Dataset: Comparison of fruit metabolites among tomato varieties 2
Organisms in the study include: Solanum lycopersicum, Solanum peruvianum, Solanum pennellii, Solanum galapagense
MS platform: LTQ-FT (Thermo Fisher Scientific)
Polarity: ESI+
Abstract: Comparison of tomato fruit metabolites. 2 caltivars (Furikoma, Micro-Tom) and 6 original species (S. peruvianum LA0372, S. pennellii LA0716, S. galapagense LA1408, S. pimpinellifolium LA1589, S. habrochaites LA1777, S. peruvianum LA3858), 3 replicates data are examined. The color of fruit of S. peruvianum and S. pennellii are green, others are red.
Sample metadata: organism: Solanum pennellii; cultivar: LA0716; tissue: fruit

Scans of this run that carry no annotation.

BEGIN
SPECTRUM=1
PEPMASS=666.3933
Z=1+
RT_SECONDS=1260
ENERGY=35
273.2275	213
519.3289	263
577.1504	378
606.3639	10000
648.3064	522
END

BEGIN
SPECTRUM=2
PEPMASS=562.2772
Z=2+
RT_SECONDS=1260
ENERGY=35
161.4033	1989
255.2269	2903
320.3519	1848
347.3494	2042
382.1403	3259
396.8429	3772
398.3519	4009
399.2176	9385
400.2736	2142
414.6383	1823
435.4353	3540
453.3167	1475
462.1996	2141
474.3687	1440
487.1973	1537
519.4911	3677
526.7695	3154
527.8573	2576
533.1227	2080
544.3350	10000
545.3351	2089
636.4869	1567
END

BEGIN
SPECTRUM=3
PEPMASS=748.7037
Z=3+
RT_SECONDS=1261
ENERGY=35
375.1415	3394
426.5673	5386
436.2348	3521
538.9510	4280
556.6359	3396
586.2563	4783
610.6056	5503
637.9290	4644
666.3013	7275
690.9241	4934
693.4944	5996
704.3866	4150
713.1339	4556
716.5130	3794
717.4271	10000
730.3544	9878
731.3692	5591
732.8581	3992
797.8952	3574
818.9047	4766
822.0502	5063
837.8502	6553
END

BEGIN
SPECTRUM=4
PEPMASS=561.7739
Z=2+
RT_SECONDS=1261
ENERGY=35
174.2388	1088
175.2237	1432
215.0986	1841
256.2162	2893
286.4990	1794
295.5337	1907
335.3707	2135
363.2782	1604
381.1666	3499
382.5366	4341
391.2465	2610
398.5291	3599
399.3607	10000
400.5308	2178
417.1733	1544
429.7371	1118
453.7783	3281
513.6037	2235
515.0980	1829
533.4675	1119
544.4344	4519
577.7976	1553
END

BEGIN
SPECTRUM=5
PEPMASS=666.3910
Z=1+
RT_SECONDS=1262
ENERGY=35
255.2495	206
435.2731	266
507.2624	256
519.2531	242
577.2063	367
606.3538	10000
648.3369	566
END

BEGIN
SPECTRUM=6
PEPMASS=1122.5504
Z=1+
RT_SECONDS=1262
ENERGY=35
426.3660	508
444.4135	2942
486.4089	317
504.3850	465
606.4087	1439
648.1705	210
666.4745	270
768.3307	235
900.4436	313
930.4290	968
960.3374	226
972.5048	386
990.3267	624
1044.6008	276
1062.3317	10000
1062.9534	248
1104.5408	1870
END

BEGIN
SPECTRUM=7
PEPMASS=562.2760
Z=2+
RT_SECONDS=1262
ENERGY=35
309.3433	953
329.1092	1097
392.3528	2076
398.8302	5488
399.5953	3025
400.9669	1443
433.0112	2349
461.5560	1421
474.1663	3982
475.1158	7485
484.1229	3718
518.2518	1021
519.4542	4290
530.2115	1086
531.8259	3164
533.2339	10000
533.8712	1395
544.2466	5601
550.4225	1276
576.4810	922
799.7252	1356
1093.0929	1396
END

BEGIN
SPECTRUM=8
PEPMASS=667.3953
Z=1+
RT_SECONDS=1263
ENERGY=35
578.2625	329
607.2474	10000
649.4594	588
END

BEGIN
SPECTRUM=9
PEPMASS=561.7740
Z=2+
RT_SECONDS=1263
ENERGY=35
253.2107	1963
255.3162	3271
343.3163	1588
365.2354	1862
398.5718	3152
399.4861	9575
400.3096	1622
465.5334	4131
474.3379	10000
480.4236	4915
496.0604	1975
511.7839	3042
515.5278	2590
530.1796	1599
531.6281	4746
533.3923	7319
543.5906	4775
544.4805	8066
549.4202	1825
552.2531	2900
690.9649	2018
856.5210	2166
END

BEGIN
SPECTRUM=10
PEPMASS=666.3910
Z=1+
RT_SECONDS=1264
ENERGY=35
273.3026	239
435.1845	201
507.2820	204
577.3425	447
606.3189	10000
648.3933	667
END

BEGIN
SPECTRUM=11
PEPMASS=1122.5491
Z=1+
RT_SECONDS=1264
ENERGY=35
415.2485	254
426.4797	537
444.2872	3145
486.4180	275
504.2230	517
606.4062	1140
900.5084	239
930.3069	981
960.3113	224
972.4944	481
990.3737	544
1044.5625	208
1062.3872	10000
1104.4635	1803
END

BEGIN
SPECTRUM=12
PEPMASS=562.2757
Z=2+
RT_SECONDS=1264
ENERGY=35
316.2567	662
322.1713	712
343.9539	759
396.8594	1075
399.4268	669
400.4645	1611
455.2355	642
474.6813	7095
502.5176	948
530.2843	2812
531.3458	759
533.2126	3914
533.9114	2446
544.4091	9224
545.1766	10000
546.3314	1493
548.8299	6562
549.6844	1320
553.6144	2267
611.2476	1146
856.4639	1646
857.6126	626
END

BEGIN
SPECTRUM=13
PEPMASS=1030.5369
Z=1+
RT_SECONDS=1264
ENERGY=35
366.3939	454
384.4545	420
394.4124	5757
412.4315	10000
433.4427	409
556.2797	247
574.4596	3264
736.3564	564
868.4050	352
898.5527	790
1012.3939	780
END

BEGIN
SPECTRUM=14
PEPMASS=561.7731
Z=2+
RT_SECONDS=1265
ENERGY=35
253.2042	963
398.6742	2280
399.3854	4736
400.2747	1501
431.7643	1108
432.5081	1144
468.7337	1599
474.4553	3257
475.1098	1129
479.7707	951
480.8326	1279
506.0090	900
506.6990	1689
512.3620	1929
530.0510	1130
533.3520	4077
543.2586	4214
544.4023	10000
546.0591	1094
548.6734	2494
711.2009	1340
768.0182	1041
END

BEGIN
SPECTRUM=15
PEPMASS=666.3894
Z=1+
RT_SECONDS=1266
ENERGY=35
273.3040	265
435.3159	247
507.1880	236
519.2385	205
577.2447	402
606.3303	10000
648.3793	665
END

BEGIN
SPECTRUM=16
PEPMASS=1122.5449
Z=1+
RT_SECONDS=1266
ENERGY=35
426.3454	566
444.3415	3066
486.3397	312
504.3965	681
577.3046	229
606.2526	1202
666.2661	373
768.3254	349
900.4418	287
930.4363	1142
972.4255	328
990.5342	762
1044.4171	302
1062.3682	10000
1104.5592	1831
END

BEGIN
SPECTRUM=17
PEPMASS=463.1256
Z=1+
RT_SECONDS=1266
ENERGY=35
202.9586	895
280.8864	1242
285.7426	1810
301.2974	3467
312.3369	802
314.8337	2450
315.7248	1750
325.2200	1514
334.0204	771
337.3499	880
367.3982	1177
388.1692	1471
390.1266	5938
391.7810	1063
395.0684	1187
417.1945	1350
418.3417	991
426.3898	1539
445.3916	4988
446.9624	1663
453.8407	10000
454.5047	2678
END

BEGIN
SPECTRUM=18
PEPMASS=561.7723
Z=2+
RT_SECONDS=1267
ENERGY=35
253.3243	964
256.2733	1000
396.8376	1202
398.3344	1218
399.4102	5244
400.4422	2920
427.0245	820
432.0991	787
470.7552	782
474.4990	10000
480.4045	1362
487.4114	1328
498.2369	858
515.9819	1272
525.3156	1377
530.2296	2365
533.4374	6821
542.5431	1272
543.3493	2971
544.4590	6343
553.5038	1580
711.4719	1220
END

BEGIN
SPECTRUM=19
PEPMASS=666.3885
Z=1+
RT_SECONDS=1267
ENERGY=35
435.2101	205
507.1727	255
577.2523	348
606.3127	10000
648.3113	685
END

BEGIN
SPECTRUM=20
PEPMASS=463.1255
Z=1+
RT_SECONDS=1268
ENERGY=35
280.1497	838
302.8557	854
316.1462	1103
325.2794	1995
325.9720	1061
337.3360	1378
345.3087	781
373.1605	1060
389.1627	2382
390.2243	2070
398.4770	10000
401.1031	856
406.2221	798
408.8938	1130
419.0329	800
423.2611	1422
425.4164	2683
426.4977	1186
444.4978	2935
445.2470	5840
445.9030	927
454.2095	2242
END

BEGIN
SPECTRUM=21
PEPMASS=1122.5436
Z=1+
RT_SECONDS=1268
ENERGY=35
415.2422	233
426.4495	564
444.3081	2859
486.4410	224
504.3237	585
606.4139	1235
666.3558	367
900.4049	306
930.4574	1013
972.4254	455
990.2991	834
1044.5187	260
1062.3735	10000
1104.4368	1639
END

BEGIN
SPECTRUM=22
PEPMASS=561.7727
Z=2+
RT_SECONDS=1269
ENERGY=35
254.8259	1671
349.1806	1510
397.2312	2335
398.5118	3975
399.5646	5562
400.3167	3667
429.9780	1466
465.7656	1550
474.3238	10000
475.0099	3284
488.3568	3052
492.8911	1455
515.0312	4304
530.1215	4070
533.3383	6895
543.1539	7573
544.4616	2369
545.4251	1748
548.6701	5332
666.3716	1466
856.5318	2627
1034.5491	1490
END

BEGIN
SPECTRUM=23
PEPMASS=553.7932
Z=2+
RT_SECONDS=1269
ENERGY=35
426.4897	1573
457.1373	2534
472.0234	1737
472.6910	2505
480.5594	1687
509.1310	1870
529.1364	1725
532.6612	2051
536.2885	1891
541.8232	2150
547.6599	2688
575.4993	2969
621.8715	3005
632.0637	7202
632.7991	2598
676.9929	2069
690.5214	10000
691.4963	1958
701.4244	2883
732.8438	2375
747.2445	2493
820.9982	1971
END

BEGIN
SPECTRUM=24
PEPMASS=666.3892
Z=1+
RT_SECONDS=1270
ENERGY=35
273.2336	305
435.2346	264
577.1948	455
606.3139	10000
648.4283	656
END

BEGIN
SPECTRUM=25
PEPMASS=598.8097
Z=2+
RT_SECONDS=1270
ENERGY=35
287.1765	2115
288.2405	1882
290.0576	1562
357.5314	1591
393.0992	1775
432.9952	1542
436.1638	4370
436.8537	1462
443.7443	1393
452.4542	1561
486.8654	2009
549.2126	1879
567.3981	1350
568.9496	1718
575.2134	1605
576.4081	1361
579.7987	2073
580.4514	10000
581.2314	2429
584.4067	1875
1108.3539	1952
1133.2404	2001
END

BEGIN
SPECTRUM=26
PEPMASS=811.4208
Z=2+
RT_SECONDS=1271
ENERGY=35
666.2470	1271
666.9835	365
671.6965	355
680.2386	4702
680.9936	1815
722.8143	1245
728.1990	734
736.7782	10000
737.5187	3667
788.5359	2847
793.5183	954
794.4540	493
802.0963	386
995.5162	566
1065.3961	426
1066.4756	689
1067.5326	328
1164.5013	771
1165.5544	1777
1166.4901	526
1221.5239	438
1222.5819	1127
END

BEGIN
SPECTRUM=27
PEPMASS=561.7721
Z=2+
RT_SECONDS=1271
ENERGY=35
219.1372	2324
255.2238	3347
399.3895	6514
401.4069	2739
430.0671	5620
471.5541	2832
474.3967	10000
475.2312	3870
480.5339	4219
492.0979	3967
496.6823	2559
503.5584	2686
531.6082	8521
533.3552	8892
543.1921	4512
544.3216	3748
549.8744	6577
580.9317	2771
675.5612	2372
757.2964	3914
760.1161	3818
856.4727	2893
END

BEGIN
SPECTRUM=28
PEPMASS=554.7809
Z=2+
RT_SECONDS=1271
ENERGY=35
368.0522	1508
467.1802	2010
468.6109	1710
473.1010	4729
499.3667	2181
505.8138	1814
529.9811	3083
535.4507	2522
536.3727	6587
537.3051	2849
538.2116	3057
542.4459	2203
545.8600	1948
548.2930	4048
682.8931	1620
690.5237	1450
691.4302	10000
702.3416	3113
703.2007	2008
733.6875	1622
747.3973	3792
809.4387	1733
END

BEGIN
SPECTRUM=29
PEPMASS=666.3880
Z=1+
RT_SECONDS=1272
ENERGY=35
273.2914	267
435.2164	269
507.3142	202
519.3184	215
577.2608	375
606.3188	10000
648.3215	790
END

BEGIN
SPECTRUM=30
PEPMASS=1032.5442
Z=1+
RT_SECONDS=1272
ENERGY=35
368.2145	205
396.3398	3281
414.3904	10000
576.4514	4055
738.4904	476
900.3854	1698
1014.6135	914
END

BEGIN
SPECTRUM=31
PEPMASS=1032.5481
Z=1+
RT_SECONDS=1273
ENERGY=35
396.4606	3774
414.4139	10000
417.3632	214
435.0096	296
558.4989	310
576.3452	4141
738.4163	812
900.5515	1960
1014.4695	996
END

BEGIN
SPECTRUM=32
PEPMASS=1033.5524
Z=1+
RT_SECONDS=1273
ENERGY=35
327.3107	206
369.4283	201
387.3372	242
396.3923	2883
397.3526	3169
414.3318	9492
415.4949	10000
435.2915	316
436.1782	550
576.4142	3447
577.4008	3726
739.5129	1666
801.6349	232
853.5179	253
871.3257	405
901.4618	2734
1015.4844	961
1016.5837	434
END

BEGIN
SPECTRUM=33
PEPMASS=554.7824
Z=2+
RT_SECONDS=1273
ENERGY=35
240.1382	2644
458.4744	2266
473.6018	2776
491.3432	3518
505.2291	3215
528.5322	4692
530.1125	3284
532.8404	2445
534.0818	2805
534.7065	2854
536.2953	10000
537.0400	4246
538.1546	5654
548.4499	7012
549.4235	3364
575.8884	3879
583.1987	2673
631.9085	3623
632.7340	2444
677.5148	3018
691.3677	5308
692.0079	6499
END

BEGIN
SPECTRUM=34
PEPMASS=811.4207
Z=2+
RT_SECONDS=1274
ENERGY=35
308.2068	259
666.3959	1420
680.1929	4541
680.9805	1521
723.0891	1729
724.0134	287
728.5102	462
736.7625	10000
737.4799	3955
788.3309	1541
789.0196	947
793.6840	867
794.5079	400
802.2943	453
1065.4080	471
1066.4440	784
1164.4943	875
1165.5059	1929
1166.5447	524
1221.5288	328
1222.5494	814
1223.6006	498
END

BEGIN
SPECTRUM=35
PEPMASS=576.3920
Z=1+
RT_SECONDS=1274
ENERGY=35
173.0628	402
213.2464	232
253.2522	204
255.2508	10000
273.2061	1244
368.3983	456
386.3992	200
396.3678	5122
414.3847	8384
435.1750	1562
558.3494	692
END

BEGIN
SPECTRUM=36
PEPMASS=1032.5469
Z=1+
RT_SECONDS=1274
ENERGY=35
414.4222	10000
435.2341	465
576.3281	3416
738.4230	622
870.6039	425
900.4576	1206
1014.6116	328
END

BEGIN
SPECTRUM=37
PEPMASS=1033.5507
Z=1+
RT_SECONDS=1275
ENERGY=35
387.4162	547
388.1601	204
396.3439	2830
397.3149	4785
414.2999	8745
415.3885	10000
435.2193	578
436.2198	371
558.7336	351
559.4680	236
576.4868	2412
577.4584	4385
739.1862	914
901.5177	2485
1015.5392	447
1016.5164	265
END

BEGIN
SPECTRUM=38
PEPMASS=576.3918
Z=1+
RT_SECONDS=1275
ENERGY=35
173.1424	327
185.0776	240
199.2109	361
213.2166	276
255.2417	10000
273.2255	1620
368.3261	540
386.3096	210
396.3513	4602
414.3704	7480
435.1934	1523
558.3463	321
END

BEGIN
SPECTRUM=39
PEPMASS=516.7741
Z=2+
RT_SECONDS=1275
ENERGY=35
200.6048	1624
228.2983	1041
242.0644	1339
318.4105	1805
324.9314	1042
336.2498	873
345.2928	3391
353.5714	1412
355.9178	1237
367.3148	1111
387.1147	2319
419.1595	1385
439.3480	1375
457.0784	1482
473.4199	2164
486.3832	1345
498.2802	10000
499.5157	2250
501.0840	1332
611.8062	1118
849.2790	852
852.4223	1483
END

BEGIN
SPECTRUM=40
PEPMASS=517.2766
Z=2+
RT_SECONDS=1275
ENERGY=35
222.4156	3088
293.4772	3176
323.2029	2517
325.3104	3918
344.7471	10000
362.8941	4587
371.3504	2573
397.0887	2329
414.5146	2576
435.7553	8242
451.6826	4509
457.0983	2407
471.1309	2380
473.3825	2900
499.4247	7354
500.8544	3345
501.7209	5752
507.5818	4619
543.5778	2783
660.3912	4497
718.2724	3074
727.5294	2412
END

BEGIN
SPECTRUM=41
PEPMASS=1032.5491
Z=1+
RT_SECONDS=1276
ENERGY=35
378.2310	251
386.4334	221
396.4348	3118
414.3513	10000
435.3424	574
576.4476	3694
738.4424	834
900.4569	977
1014.5892	211
END

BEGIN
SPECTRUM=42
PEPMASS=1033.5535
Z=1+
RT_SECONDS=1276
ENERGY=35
368.8168	250
387.4558	269
396.3648	3899
397.4764	3628
399.3234	338
414.3445	9692
415.4502	10000
435.2206	856
436.2833	819
576.4395	2559
577.4254	4670
738.2704	254
739.4623	1227
901.3232	1873
1015.6937	727
END

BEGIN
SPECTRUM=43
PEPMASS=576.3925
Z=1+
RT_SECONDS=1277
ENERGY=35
173.1428	475
255.2501	10000
273.3066	1669
368.3701	260
396.4462	5635
414.4249	8081
435.2484	1318
END

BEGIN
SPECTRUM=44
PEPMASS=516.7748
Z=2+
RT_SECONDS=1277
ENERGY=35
268.2359	827
277.2281	1052
295.0460	1494
298.2084	1597
327.6484	1158
337.2976	3857
387.3359	1497
392.6014	3933
396.4116	1053
403.1036	2002
435.8738	6772
443.2125	3003
452.2845	2063
454.1291	820
455.4087	1538
468.9271	1458
472.3705	6465
481.5449	2749
484.0493	2495
498.2333	10000
499.0222	1624
848.8164	3987
END

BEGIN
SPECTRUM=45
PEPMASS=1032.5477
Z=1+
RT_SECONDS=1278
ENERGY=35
381.3927	223
396.4203	4189
414.2988	10000
435.2485	535
558.2994	253
576.4492	4175
738.4913	732
900.4523	1250
1014.5315	257
END

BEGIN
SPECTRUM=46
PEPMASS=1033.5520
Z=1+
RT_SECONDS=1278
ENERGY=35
379.4404	246
382.4709	234
396.3250	3918
397.3715	3188
414.4069	9131
415.3517	10000
436.3555	272
457.4692	255
576.3513	2615
577.4712	3218
738.6281	397
739.4380	911
871.6061	923
900.3015	279
901.4486	2443
1015.4633	207
END

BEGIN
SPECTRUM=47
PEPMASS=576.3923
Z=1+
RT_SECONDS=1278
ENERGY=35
173.1986	316
255.2282	10000
273.2306	1606
276.3374	206
368.3752	236
386.3707	213
396.4465	5522
414.3977	7393
435.2703	1338
558.4661	369
END

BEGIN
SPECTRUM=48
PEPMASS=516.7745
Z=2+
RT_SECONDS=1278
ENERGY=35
281.4634	1614
301.4042	1882
335.5242	1801
336.7600	1832
354.5852	3264
362.3235	2852
364.2388	2362
385.2129	2089
386.0304	1576
393.2709	1948
428.4639	1750
434.9661	3506
462.5271	3098
480.5330	1593
484.1827	2793
498.2454	10000
499.0615	3872
500.3765	5591
504.5596	4932
555.4451	3174
612.8734	1665
732.4995	1525
END

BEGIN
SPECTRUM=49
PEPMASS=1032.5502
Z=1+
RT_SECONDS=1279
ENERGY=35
368.3319	236
378.3163	349
396.4558	3616
414.3901	10000
435.3000	369
558.4231	407
576.4368	3525
738.5209	1096
870.5657	371
900.5111	967
1014.4600	396
END

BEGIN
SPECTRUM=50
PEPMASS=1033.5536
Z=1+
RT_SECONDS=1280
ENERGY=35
387.4211	247
396.3723	3074
397.3605	2922
414.3893	8071
415.4442	10000
435.3766	239
436.1646	852
523.4081	298
559.4962	290
576.5171	2458
577.5033	3674
738.3695	272
739.4526	1051
871.4382	583
901.0179	243
901.6390	1890
1015.5189	747
END

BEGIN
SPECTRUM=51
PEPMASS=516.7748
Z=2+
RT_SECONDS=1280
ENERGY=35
324.2876	2732
362.7496	3298
370.2150	1782
394.1497	1726
414.4268	3264
435.6886	2164
443.8063	2173
456.9440	2664
491.6530	1677
498.2316	10000
499.3009	4915
500.4749	1901
507.8444	1763
546.9330	1742
564.0235	2971
590.9068	2068
612.5992	2910
619.6967	3091
628.3461	5024
629.0233	4019
645.6722	2534
693.0455	3586
END

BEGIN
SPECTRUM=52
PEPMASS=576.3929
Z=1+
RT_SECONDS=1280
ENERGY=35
173.1718	401
199.2551	247
255.2124	10000
273.2166	1333
368.4467	304
386.3852	350
396.4365	5161
414.3859	7510
435.2322	1536
547.2576	211
548.3879	201
558.3771	952
END

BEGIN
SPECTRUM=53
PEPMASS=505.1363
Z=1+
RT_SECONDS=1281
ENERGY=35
163.0315	2012
180.9733	663
273.2548	578
307.1154	282
325.0059	2255
329.1370	334
374.7893	423
412.3883	307
415.2189	701
417.0457	773
429.8186	418
430.4200	1663
431.3716	628
444.3183	10000
445.3144	2495
451.1106	378
459.2480	667
469.2796	582
473.2379	641
486.3065	862
487.0872	2393
487.8462	442
END

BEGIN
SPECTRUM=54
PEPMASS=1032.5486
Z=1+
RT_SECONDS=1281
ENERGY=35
396.3897	3459
414.3525	10000
417.4780	200
435.2844	350
576.4974	3625
738.4374	526
900.3844	1387
1014.5852	839
END

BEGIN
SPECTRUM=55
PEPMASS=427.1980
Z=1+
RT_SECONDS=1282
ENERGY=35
217.1746	906
260.2984	2551
263.2104	1311
265.1787	910
271.2349	2715
281.1892	914
282.2842	3113
283.1810	2637
311.3028	983
316.9471	2798
337.2299	2610
367.2569	906
369.2680	2158
381.3073	3857
384.2804	963
397.2511	3374
399.3759	2825
404.3965	4163
407.4333	750
408.2992	4072
409.2993	10000
418.1441	1830
END

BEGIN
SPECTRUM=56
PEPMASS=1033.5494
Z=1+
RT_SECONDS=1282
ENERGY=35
381.9991	258
387.2460	253
396.2768	2898
397.3130	3784
400.3787	327
414.3909	10000
415.4958	9941
435.0873	256
558.5499	437
559.3840	361
576.3823	2578
577.4659	4460
620.5421	253
690.8257	363
738.3149	289
739.5148	1322
870.5291	238
871.5255	522
900.3815	273
901.4969	2854
1015.4443	2336
1016.4619	1055
END

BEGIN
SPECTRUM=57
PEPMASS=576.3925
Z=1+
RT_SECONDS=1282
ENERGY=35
173.1755	422
185.1588	204
213.1780	288
255.2535	10000
273.2651	1448
325.1992	251
386.4239	283
396.4060	5010
414.3801	7871
435.2009	1462
439.2286	233
462.1534	541
547.1638	395
558.3525	3975
559.4966	258
END

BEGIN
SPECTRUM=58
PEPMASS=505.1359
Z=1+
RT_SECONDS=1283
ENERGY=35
163.1317	3875
181.0639	698
306.9384	589
318.2594	532
325.0179	2642
343.1423	473
383.4455	461
413.3214	431
414.6996	351
415.3357	366
430.3205	3252
431.4687	720
440.8046	711
444.3161	10000
445.4099	1854
451.2021	399
468.7045	496
473.0639	594
486.3242	1316
487.1426	4653
487.9981	836
495.5779	485
END

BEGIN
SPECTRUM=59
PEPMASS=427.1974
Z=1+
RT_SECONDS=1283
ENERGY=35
193.0556	2517
216.2662	1528
247.0325	2402
251.0988	1022
285.1812	1591
285.9072	1871
286.8531	966
288.2296	1676
296.0738	1058
345.0925	2034
351.7979	1187
357.8992	5107
371.2846	3687
384.2273	2079
385.4293	2112
397.4248	1641
399.3111	10000
402.9561	1188
406.7918	2825
408.6606	5933
409.3145	2430
410.9640	5103
END

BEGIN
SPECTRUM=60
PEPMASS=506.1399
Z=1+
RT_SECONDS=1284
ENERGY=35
246.1783	2295
308.3570	1667
324.8122	1356
326.2251	2064
343.8612	918
375.1793	2900
377.1409	2263
403.1625	1219
409.8747	1337
416.2651	1138
425.0257	1428
425.7430	1196
431.1748	6694
432.2525	1738
445.2264	4351
446.3413	4211
460.0206	1799
470.2652	2976
478.3850	974
484.3930	1615
488.2050	10000
489.2333	1240
END

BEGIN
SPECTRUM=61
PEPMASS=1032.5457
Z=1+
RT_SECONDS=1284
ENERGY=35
396.3711	3914
414.4352	10000
435.3132	670
558.3735	233
576.5254	4229
708.3723	234
720.5884	236
738.4484	824
900.3899	3137
1014.5156	2854
END

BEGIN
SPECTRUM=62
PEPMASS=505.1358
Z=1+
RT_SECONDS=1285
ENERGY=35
163.1571	2686
181.1055	654
273.1400	731
290.1868	595
324.8831	3481
388.7715	632
412.3831	729
415.0827	581
417.1180	640
424.2282	1027
430.3208	2454
431.4320	1262
438.3332	674
444.2588	10000
445.3555	3689
451.3953	633
459.3759	843
469.4625	679
473.1564	1240
486.3738	2090
487.1432	6313
488.1552	693
END

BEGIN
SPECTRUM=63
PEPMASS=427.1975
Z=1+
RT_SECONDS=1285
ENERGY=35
195.9154	2109
223.1852	2115
240.2362	2664
283.0777	1957
286.1905	2338
311.0508	5015
348.4114	5186
350.7818	2615
357.9254	6382
367.2872	3765
381.2256	5986
383.3238	1730
391.3391	1821
392.8590	10000
394.9219	1978
397.7976	1974
399.3493	3621
406.3335	5649
408.9521	9858
409.7078	2419
410.4184	1932
412.2738	1844
END
